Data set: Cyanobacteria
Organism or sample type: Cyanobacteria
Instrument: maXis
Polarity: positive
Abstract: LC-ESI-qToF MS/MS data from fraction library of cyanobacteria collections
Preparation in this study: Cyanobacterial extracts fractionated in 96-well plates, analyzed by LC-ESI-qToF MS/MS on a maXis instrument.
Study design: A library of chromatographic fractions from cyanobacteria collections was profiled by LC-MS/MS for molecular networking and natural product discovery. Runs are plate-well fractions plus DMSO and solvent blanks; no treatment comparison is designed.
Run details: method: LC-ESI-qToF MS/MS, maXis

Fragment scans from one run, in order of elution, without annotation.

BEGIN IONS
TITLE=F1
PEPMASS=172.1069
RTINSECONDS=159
56.0550 27
106.9953 26
112.9541 30
116.1043 27
130.0096 19
132.0075 30
135.1137 29
138.9498 36
139.9907 30
146.1208 27
148.0295 26
149.0188 25
150.0129 56
154.1233 100
154.9870 28
155.0043 31
156.9562 17
170.1123 26
END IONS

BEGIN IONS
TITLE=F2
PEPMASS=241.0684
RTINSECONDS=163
103.0761 33
105.0694 34
107.0879 39
113.0577 36
117.0701 30
143.0322 30
151.0392 31
152.9304 30
154.0668 32
162.9723 100
167.1023 49
169.1198 30
172.0746 31
180.9804 40
185.0203 32
189.1378 46
191.0141 32
216.1380 34
END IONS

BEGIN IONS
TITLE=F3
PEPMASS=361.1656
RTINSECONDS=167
81.9571 84
113.0450 63
121.1020 60
136.0612 60
137.0983 66
161.0318 63
179.0820 100
193.1291 72
245.1414 65
275.2073 65
283.0966 64
298.6776 76
309.0967 65
322.8936 69
328.1795 71
349.7146 69
359.1277 76
359.1615 100
END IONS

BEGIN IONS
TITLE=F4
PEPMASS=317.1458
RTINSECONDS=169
117.0679 14
162.9772 25
169.1224 17
175.1143 15
183.8988 16
215.1410 27
229.0861 19
233.1151 15
237.0770 14
239.0942 25
240.9802 17
258.0742 16
269.0891 16
276.1159 14
278.0601 17
311.0975 14
315.1535 21
315.2253 100
END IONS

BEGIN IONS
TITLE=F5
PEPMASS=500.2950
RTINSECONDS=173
100.1101 57
109.1008 35
146.1177 63
198.8618 37
232.1228 38
242.1446 37
259.0245 35
347.1744 42
355.2588 100
356.2625 84
357.2903 37
366.1642 57
373.2600 58
385.1557 40
398.0504 37
482.3516 46
483.1516 38
500.2979 63
END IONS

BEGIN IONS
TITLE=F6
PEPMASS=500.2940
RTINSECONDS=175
100.1091 30
114.1520 17
140.0683 14
242.1793 14
309.1421 14
327.2603 21
337.2620 22
346.0073 14
355.2585 100
356.2593 17
373.2655 28
389.1487 14
452.2341 15
478.1870 14
482.3584 17
489.6677 14
497.2079 17
498.2390 18
END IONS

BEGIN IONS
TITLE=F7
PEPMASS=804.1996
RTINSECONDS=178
135.0836 13
312.2004 13
363.1776 13
390.2565 15
417.2288 14
437.2498 23
441.2372 13
487.3767 15
511.2325 13
586.2342 13
637.2064 14
641.1956 14
685.2990 16
713.3003 15
722.9778 13
740.3172 100
741.3198 30
742.3254 14
END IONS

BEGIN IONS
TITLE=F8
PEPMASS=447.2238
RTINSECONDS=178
113.0725 100
136.0612 78
147.0941 80
150.9487 95
173.0679 80
198.0965 88
203.0226 95
245.0730 80
248.0567 90
270.1378 81
301.1552 83
335.1607 80
358.2197 91
362.1734 83
378.2130 88
389.1502 81
431.7758 90
443.9413 90
END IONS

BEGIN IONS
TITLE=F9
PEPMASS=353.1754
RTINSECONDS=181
107.0817 18
111.0442 21
131.0852 19
177.0774 19
179.0714 19
221.1425 19
223.1651 33
232.1652 18
241.1750 22
302.1851 20
304.1286 21
313.1117 18
317.0851 19
321.6614 21
333.2120 18
351.1666 21
351.2087 100
351.2852 18
END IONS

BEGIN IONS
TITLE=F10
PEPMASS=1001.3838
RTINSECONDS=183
150.0896 68
296.1320 77
305.1848 80
315.1751 63
334.1929 68
389.1847 66
510.9948 65
521.3149 88
539.2830 95
573.1616 72
573.2045 68
605.3503 74
610.1721 65
635.4032 100
705.0511 66
852.4904 69
903.2678 72
924.3674 82
END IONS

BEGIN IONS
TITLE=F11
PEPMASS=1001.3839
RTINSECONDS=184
257.1164 70
273.2011 76
316.1861 62
391.1733 64
400.1096 67
413.1774 64
521.2625 64
539.2838 61
539.3492 74
540.2806 100
663.3874 72
671.1845 63
711.3558 79
752.3264 75
941.1450 67
957.5074 62
983.5262 64
984.5193 62
END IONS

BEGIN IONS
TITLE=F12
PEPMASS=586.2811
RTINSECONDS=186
130.0860 14
134.0946 24
135.1008 15
149.0966 10
185.1687 22
213.1615 9
222.1481 9
251.1375 9
299.2332 17
382.7572 9
392.2601 10
398.3086 22
426.2923 15
452.3447 10
521.8298 100
522.3314 55
522.8290 22
523.3322 15
END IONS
